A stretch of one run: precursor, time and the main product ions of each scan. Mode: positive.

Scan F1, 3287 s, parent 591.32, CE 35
mz,intensity
210.51,16
225.07,20
227.06,25
253.18,63
255.13,43
281.06,27
283.15,98
325.24,21
329.43,20
337.25,21
365.33,55
391.64,15
393.36,76
411.27,71
428.80,16
429.42,61
555.29,100
573.19,89

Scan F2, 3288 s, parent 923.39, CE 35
mz,intensity
602.90,8
717.40,16
768.44,20
790.98,12
859.45,27
873.24,52
881.13,11
891.26,100

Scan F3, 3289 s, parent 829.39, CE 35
mz,intensity
250.21,100
265.05,6
282.08,2
291.09,3
293.03,34
310.25,8
338.19,11
355.25,11
356.24,33
439.33,3
456.92,3
474.23,68
483.23,3
602.16,2
619.27,5
723.33,88
767.39,2
811.34,29

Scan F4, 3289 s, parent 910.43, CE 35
mz,intensity
609.12,21
891.34,41
910.10,100

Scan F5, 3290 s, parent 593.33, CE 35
mz,intensity
213.03,34
285.34,90
287.10,36
377.28,92
395.25,82
396.21,33
399.21,36
410.85,33
413.24,64
429.26,69
431.24,79
533.11,47
539.23,29
557.29,100
575.00,53
575.60,55
577.09,29
583.75,50

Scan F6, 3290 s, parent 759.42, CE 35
mz,intensity
221.93,16
287.19,13
353.29,15
471.21,36
493.21,19
511.52,12
595.73,18
597.15,13
612.84,25
613.45,23
639.40,12
655.03,19
699.22,14
715.45,47
723.25,20
733.88,12
740.17,25
741.33,100

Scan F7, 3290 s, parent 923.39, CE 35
mz,intensity
413.29,14
477.18,18
478.26,12
557.12,3
613.23,6
645.14,9
709.33,16
728.05,8
768.12,16
779.33,26
792.36,13
800.17,4
873.40,5
877.88,10
891.23,100

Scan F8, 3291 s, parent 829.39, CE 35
mz,intensity
250.11,100
265.02,7
293.16,34
309.09,5
310.30,9
338.20,10
355.09,5
356.20,33
439.39,5
457.20,2
474.17,71
483.41,3
723.36,88
767.48,3
811.42,31

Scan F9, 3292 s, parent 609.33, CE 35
mz,intensity
173.07,6
240.29,9
285.41,9
287.40,6
301.28,13
311.45,16
313.04,7
345.38,18
347.45,6
383.08,9
392.78,9
409.13,9
421.01,7
446.94,12
523.01,10
562.85,9
573.20,18
591.39,100

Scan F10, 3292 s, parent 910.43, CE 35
mz,intensity
343.09,31
746.38,39
839.27,100
850.71,57

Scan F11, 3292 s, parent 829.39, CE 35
mz,intensity
250.09,100
251.16,13
265.03,6
293.10,30
294.18,3
310.21,8
338.26,9
355.07,7
356.17,39
357.19,7
474.20,60
475.16,14
483.34,3
619.23,4
723.38,66
724.36,32
811.43,20
812.41,8

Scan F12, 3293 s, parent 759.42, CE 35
mz,intensity
213.10,22
302.41,23
307.29,39
433.30,30
450.86,25
471.50,38
498.15,21
589.30,26
592.27,28
597.65,39
613.24,80
622.44,33
714.94,79
715.64,100
727.34,52
731.31,40
740.28,83
741.21,64

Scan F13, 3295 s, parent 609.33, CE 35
mz,intensity
237.46,29
269.15,17
273.26,21
279.32,32
319.32,50
359.44,76
385.46,19
407.22,17
447.27,58
465.39,26
497.69,8
531.06,24
555.53,22
565.25,66
581.35,17
591.44,100

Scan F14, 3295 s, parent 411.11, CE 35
mz,intensity
175.02,8
199.00,6
225.15,6
229.30,6
231.11,6
251.11,8
253.11,6
263.27,5
267.27,7
281.13,7
283.14,8
295.26,7
297.30,14
307.23,5
365.41,11
375.17,12
383.33,12
393.28,100

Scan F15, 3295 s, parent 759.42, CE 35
mz,intensity
331.51,30
407.12,55
423.45,26
435.40,86
462.94,18
537.21,80
555.40,32
565.48,46
592.32,17
597.42,96
607.24,25
613.25,23
614.41,26
673.62,24
700.51,58
715.34,100
740.43,47
741.12,27

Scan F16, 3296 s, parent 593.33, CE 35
mz,intensity
199.49,55
223.11,33
262.19,19
285.24,100
301.51,17
306.14,20
314.07,30
393.05,45
411.19,25
413.38,21
447.62,23
511.51,23
520.01,23
534.44,33
557.53,19
563.36,17
565.05,25
575.31,59

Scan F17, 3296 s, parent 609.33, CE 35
mz,intensity
243.24,16
305.88,9
320.20,19
344.32,13
380.37,12
462.12,7
493.40,29
548.17,36
592.11,100

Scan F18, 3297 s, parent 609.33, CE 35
mz,intensity
223.03,14
253.96,7
257.59,69
261.26,26
321.11,18
337.30,9
347.18,6
361.67,20
381.45,53
423.05,7
429.55,11
474.40,16
505.19,14
511.46,46
565.30,44
573.59,10
581.32,6
591.37,100

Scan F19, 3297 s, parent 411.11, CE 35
mz,intensity
159.02,9
195.12,9
197.07,11
211.15,7
213.09,10
241.08,7
255.21,7
265.26,8
281.34,11
283.09,16
297.17,25
311.37,7
325.28,9
365.34,25
375.37,28
383.37,12
392.64,29
393.35,100

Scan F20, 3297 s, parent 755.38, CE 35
mz,intensity
275.50,36
408.31,25
433.50,38
482.20,33
546.96,20
548.02,45
593.50,28
594.72,25
608.47,43
632.44,56
671.03,32
709.32,17
711.19,21
713.19,100
714.35,40
727.12,39
736.23,25
737.41,73

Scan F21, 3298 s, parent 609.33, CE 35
mz,intensity
203.12,26
211.25,37
230.93,35
243.25,37
334.43,37
369.35,52
413.31,59
455.93,16
476.67,79
592.39,100

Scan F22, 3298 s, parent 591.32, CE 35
mz,intensity
199.35,12
225.01,14
255.13,14
256.78,12
265.28,14
283.24,33
300.35,13
309.45,20
351.24,14
357.42,15
365.28,21
393.28,45
429.25,23
447.41,12
547.24,11
561.60,12
573.29,100
591.00,17

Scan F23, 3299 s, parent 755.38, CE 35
mz,intensity
266.37,74
293.23,34
307.25,41
490.11,29
493.58,88
566.28,32
574.72,42
593.19,60
602.41,72
603.85,89
620.21,52
632.14,57
691.18,97
699.84,72
701.37,56
711.75,25
719.28,82
737.26,100

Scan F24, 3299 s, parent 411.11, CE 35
mz,intensity
158.86,6
164.88,6
173.07,7
213.00,8
227.15,8
237.06,9
267.15,11
281.34,14
296.27,7
297.17,24
315.49,7
337.34,7
353.27,6
355.20,6
365.37,12
375.31,12
383.22,6
393.28,100

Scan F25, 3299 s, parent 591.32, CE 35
mz,intensity
167.13,22
194.99,21
198.93,28
202.92,19
249.17,48
281.35,23
299.03,84
319.17,26
337.20,31
365.26,33
393.11,45
411.12,61
427.35,24
428.48,19
429.40,29
430.30,19
525.50,33
573.27,100

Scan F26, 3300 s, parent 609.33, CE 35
mz,intensity
211.17,32
225.16,9
255.28,23
293.15,56
312.99,10
316.02,26
319.43,33
592.01,100
600.88,47

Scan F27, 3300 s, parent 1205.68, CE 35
mz,intensity
457.38,35
613.95,87
707.80,48
717.01,46
896.77,40
916.65,18
922.72,100
1007.55,84
1051.82,54
1186.67,93
1187.68,68

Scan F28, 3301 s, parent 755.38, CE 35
mz,intensity
241.20,19
301.10,33
398.45,25
447.29,24
560.45,50
574.52,55
591.48,22
594.37,20
619.28,43
620.29,49
631.52,22
687.13,28
709.34,18
711.59,21
713.38,100
727.27,96
736.37,68
737.23,55

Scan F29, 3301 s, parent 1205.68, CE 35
mz,intensity
535.12,23
614.28,17
681.83,100
789.42,23
827.36,86
879.04,25
990.79,17
1025.86,68
1161.39,29
1187.70,49

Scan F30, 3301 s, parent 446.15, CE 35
mz,intensity
126.98,4
144.90,3
212.95,8
230.84,43
248.35,13
249.01,36
270.46,5
284.30,3
356.98,9
374.82,24
392.23,16
392.94,100
410.19,6
410.92,47
427.52,3
428.27,10

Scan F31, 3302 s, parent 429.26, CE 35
mz,intensity
161.23,17
169.10,25
184.88,25
187.29,17
227.08,27
255.17,62
265.08,45
279.35,25
281.36,32
283.09,85
337.27,21
355.33,27
364.89,20
375.39,39
383.40,24
387.70,30
393.28,59
411.22,100

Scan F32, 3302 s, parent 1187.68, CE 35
mz,intensity
539.09,100
717.45,38
733.56,19
783.01,26
1007.62,52
1143.69,23
1187.99,86

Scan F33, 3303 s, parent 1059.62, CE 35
mz,intensity
699.64,100
879.82,38
897.81,50
906.27,68
999.07,39
1041.46,49
1042.22,48

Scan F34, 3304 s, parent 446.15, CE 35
mz,intensity
212.96,8
230.91,43
248.41,10
249.03,43
273.27,4
299.26,9
338.72,3
345.18,3
356.67,6
357.38,6
374.51,10
375.12,27
392.22,10
392.99,100
410.25,6
410.85,32
427.32,5
428.22,9

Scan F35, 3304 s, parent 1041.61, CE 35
mz,intensity
387.25,23
455.43,56
609.17,86
753.37,100
879.35,83

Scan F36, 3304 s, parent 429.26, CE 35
mz,intensity
158.96,13
172.47,11
183.15,11
197.12,11
209.00,14
211.05,17
213.27,15
225.04,11
227.12,18
253.37,20
255.28,43
281.41,16
283.12,69
306.90,15
311.12,12
365.43,15
384.74,11
411.31,100

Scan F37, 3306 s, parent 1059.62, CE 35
mz,intensity
897.74,84
1015.93,100

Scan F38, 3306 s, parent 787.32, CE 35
mz,intensity
755.19,100

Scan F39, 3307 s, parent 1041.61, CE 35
mz,intensity
393.53,80
505.61,48
513.74,100
697.52,65
981.82,48
1041.89,89

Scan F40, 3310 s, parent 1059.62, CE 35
mz,intensity
450.36,38
868.58,88
971.63,22
1059.87,100

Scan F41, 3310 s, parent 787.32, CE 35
mz,intensity
755.22,100

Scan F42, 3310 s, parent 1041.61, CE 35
mz,intensity
659.13,35
663.48,56
752.54,100
817.45,61
981.57,80
1041.83,55

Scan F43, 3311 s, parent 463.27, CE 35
mz,intensity
187.00,5
203.11,4
225.04,5
243.06,6
253.17,10
255.20,14
271.03,9
281.21,7
283.19,7
297.12,4
299.28,27
301.24,12
317.12,8
381.18,5
391.28,9
409.34,8
427.26,33
445.19,100

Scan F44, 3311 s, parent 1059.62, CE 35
mz,intensity
462.22,26
612.37,7
757.13,29
833.35,26
896.80,27
1028.11,11
1042.38,100

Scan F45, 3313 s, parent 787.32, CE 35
mz,intensity
755.25,100

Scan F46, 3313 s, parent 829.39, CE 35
mz,intensity
250.22,100
265.14,5
291.23,2
293.06,26
309.19,7
310.25,13
338.21,11
355.41,9
356.25,34
439.41,4
446.19,2
457.09,4
474.13,53
483.28,4
501.10,5
619.23,3
723.41,86
811.43,26

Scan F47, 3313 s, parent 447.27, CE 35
mz,intensity
189.12,22
227.22,15
229.31,22
230.97,13
231.91,12
255.08,11
257.23,27
267.15,51
281.09,24
283.20,11
284.55,14
285.32,100
301.22,11
303.20,19
375.38,13
393.66,38
411.31,36
429.22,61

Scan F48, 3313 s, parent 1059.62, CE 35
mz,intensity
414.21,35
470.56,27
614.73,27
632.11,38
681.24,61
705.23,65
755.33,63
837.53,45
898.46,14
919.46,29
936.27,28
1016.63,100
1042.64,20

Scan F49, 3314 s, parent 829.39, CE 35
mz,intensity
250.09,100
251.22,13
264.92,5
292.99,32
294.12,5
309.14,3
310.18,10
311.27,3
338.21,7
339.21,3
355.94,47
357.20,7
474.15,59
475.24,19
723.37,72
724.43,35
811.33,22
812.37,15

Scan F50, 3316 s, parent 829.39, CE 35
mz,intensity
250.10,100
264.89,6
291.02,3
293.12,36
309.16,3
310.16,9
338.19,12
355.07,3
356.11,37
439.46,3
474.21,70
483.25,3
500.14,3
501.22,4
619.22,7
723.35,89
767.34,3
811.35,27

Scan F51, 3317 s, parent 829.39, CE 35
mz,intensity
250.12,100
251.20,13
265.10,6
293.14,32
294.13,5
310.27,10
338.29,9
355.12,8
356.11,37
357.15,8
474.16,62
475.29,12
501.35,4
620.12,3
723.35,69
724.39,31
811.38,19
812.35,12

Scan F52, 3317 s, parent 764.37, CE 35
mz,intensity
248.93,47
295.12,22
301.19,98
319.08,47
344.24,29
360.40,22
391.31,22
411.08,40
468.13,38
511.38,25
519.66,18
549.95,53
673.70,36
710.82,20
720.65,26
728.57,26
745.08,57
746.17,100

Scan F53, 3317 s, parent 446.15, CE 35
mz,intensity
126.94,3
213.00,7
230.87,45
248.85,56
253.00,3
283.16,3
284.08,6
356.50,2
357.12,9
374.31,3
375.02,28
392.88,100
410.80,55
428.18,12

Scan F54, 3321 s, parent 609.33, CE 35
mz,intensity
256.09,8
283.25,16
287.05,8
301.18,13
332.94,8
392.99,10
412.07,16
427.96,20
429.08,17
441.58,8
447.52,8
537.97,10
539.35,11
555.56,18
565.43,24
573.32,9
584.46,12
591.24,100

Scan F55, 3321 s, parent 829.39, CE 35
mz,intensity
250.18,100
264.33,5
265.18,4
293.13,31
310.18,9
338.18,17
355.49,11
356.25,31
439.25,4
474.11,76
482.15,3
483.44,9
501.19,5
509.19,10
723.34,88
723.95,3
810.86,6
811.48,30

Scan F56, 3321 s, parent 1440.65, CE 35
mz,intensity
678.32,67
695.78,80
697.08,32
788.23,25
797.20,43
1130.87,29
1189.51,100
1421.52,40

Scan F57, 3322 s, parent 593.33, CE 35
mz,intensity
255.15,16
277.18,26
283.34,19
285.24,29
299.44,18
313.12,21
377.27,17
411.20,36
413.37,19
427.40,17
429.30,47
431.32,58
442.18,17
495.39,23
547.42,20
557.31,38
575.34,100
576.72,19

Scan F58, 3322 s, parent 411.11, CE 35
mz,intensity
158.99,5
168.89,4
187.07,5
239.16,4
249.16,8
264.94,5
279.39,5
281.24,12
307.28,4
311.26,4
320.32,5
324.93,4
365.32,8
367.03,6
375.23,15
392.27,27
393.38,100
401.63,4

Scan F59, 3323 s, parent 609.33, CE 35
mz,intensity
263.11,14
281.19,10
343.52,9
360.90,7
371.34,7
394.77,6
411.02,15
429.17,24
435.33,16
447.26,9
456.42,6
519.99,6
520.92,7
556.15,10
565.33,24
573.42,7
591.20,100
592.66,9

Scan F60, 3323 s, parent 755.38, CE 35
mz,intensity
393.32,21
430.31,30
443.14,30
452.22,29
463.09,21
467.20,27
574.11,53
584.38,38
593.26,42
609.25,34
613.47,21
671.11,43
681.00,32
711.60,26
712.31,35
713.71,36
714.57,24
737.26,100

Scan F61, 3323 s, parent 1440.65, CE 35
mz,intensity
678.23,82
696.43,87
697.33,91
786.55,47
843.47,100
995.75,16
1146.75,47
1293.54,92

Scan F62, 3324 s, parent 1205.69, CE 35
mz,intensity
839.38,64
865.65,86
1161.41,100

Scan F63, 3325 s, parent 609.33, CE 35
mz,intensity
245.14,7
285.51,8
287.03,7
301.40,19
309.32,15
312.86,8
318.61,11
355.29,9
361.70,18
393.83,19
411.07,28
437.07,9
447.30,10
502.63,12
518.73,15
538.07,13
565.23,11
591.37,100

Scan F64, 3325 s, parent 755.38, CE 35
mz,intensity
230.16,32
301.04,41
383.44,38
429.21,37
445.27,33
449.04,41
459.09,36
467.26,49
575.27,43
593.31,79
609.21,39
682.61,69
709.27,53
711.61,36
718.44,41
736.29,31
737.49,100
740.42,56

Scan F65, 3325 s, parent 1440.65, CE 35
mz,intensity
418.24,31
556.57,35
614.17,24
679.32,27
696.53,12
744.13,11
824.34,37
985.61,23
1146.57,10
1147.45,100
1206.42,21
1274.84,20
1277.71,13
1293.28,68
1396.70,14
1440.49,23

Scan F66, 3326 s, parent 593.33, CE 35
mz,intensity
169.09,22
185.13,22
254.95,26
267.32,22
304.26,28
309.24,22
358.97,26
393.06,26
411.42,49
412.23,25
413.34,23
415.55,24
429.07,24
430.47,33
468.43,21
537.26,31
557.50,35
575.20,100

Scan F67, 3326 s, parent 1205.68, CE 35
mz,intensity
609.33,100
716.39,72
1119.39,63
1145.57,97
1187.64,64

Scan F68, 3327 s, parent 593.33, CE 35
mz,intensity
185.25,35
196.99,35
251.12,32
256.20,55
271.34,48
284.33,34
395.32,54
407.07,33
413.40,48
429.21,57
471.64,41
507.54,72
531.41,30
540.07,32
552.06,100
557.20,62
575.24,35
580.79,62

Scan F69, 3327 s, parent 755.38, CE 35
mz,intensity
225.31,38
238.83,43
283.17,89
375.21,33
396.08,45
429.40,61
431.30,52
467.35,100
483.41,34
539.76,59
575.40,46
594.24,33
609.18,41
613.39,84
691.49,51
719.21,94
737.33,80
738.27,33

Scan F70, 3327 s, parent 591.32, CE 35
mz,intensity
225.14,23
227.23,35
253.18,20
279.45,33
283.32,45
301.09,19
339.18,25
347.44,19
393.29,34
395.21,27
409.10,30
411.18,48
427.07,28
429.34,94
445.42,20
535.23,23
555.21,49
573.26,100

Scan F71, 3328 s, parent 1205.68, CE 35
mz,intensity
880.91,19
1091.38,13
1151.26,30
1161.84,100
1187.62,14

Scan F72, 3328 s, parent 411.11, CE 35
mz,intensity
155.12,7
189.16,6
195.25,7
213.13,10
215.03,6
255.01,9
267.28,8
281.39,7
297.29,7
299.26,6
319.45,9
339.24,7
365.21,12
365.83,6
370.26,8
375.40,22
392.49,41
393.36,100

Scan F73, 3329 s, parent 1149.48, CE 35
mz,intensity
613.26,19
762.47,10
765.46,52
767.47,100
882.66,12
987.25,34
987.90,20
1005.63,24
1026.33,9
1060.27,47
1067.79,53
1101.51,19

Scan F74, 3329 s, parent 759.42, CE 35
mz,intensity
227.22,37
353.34,34
427.37,49
430.38,49
433.26,55
448.92,35
451.24,30
534.95,52
597.38,100
604.38,48
613.41,35
618.48,33
655.36,47
704.59,68
715.30,45
722.98,50
741.30,95
743.03,35

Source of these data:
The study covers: Daucus carota, Capsicum annuum, Malus pumila, Brassica oleracea var. italica
MS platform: LTQ-FT (Thermo Fisher Scientific)
Sample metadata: tissue: fruit; isolate: KDRI2022_SE62_KP009; organism: Capsicum annuum
Project: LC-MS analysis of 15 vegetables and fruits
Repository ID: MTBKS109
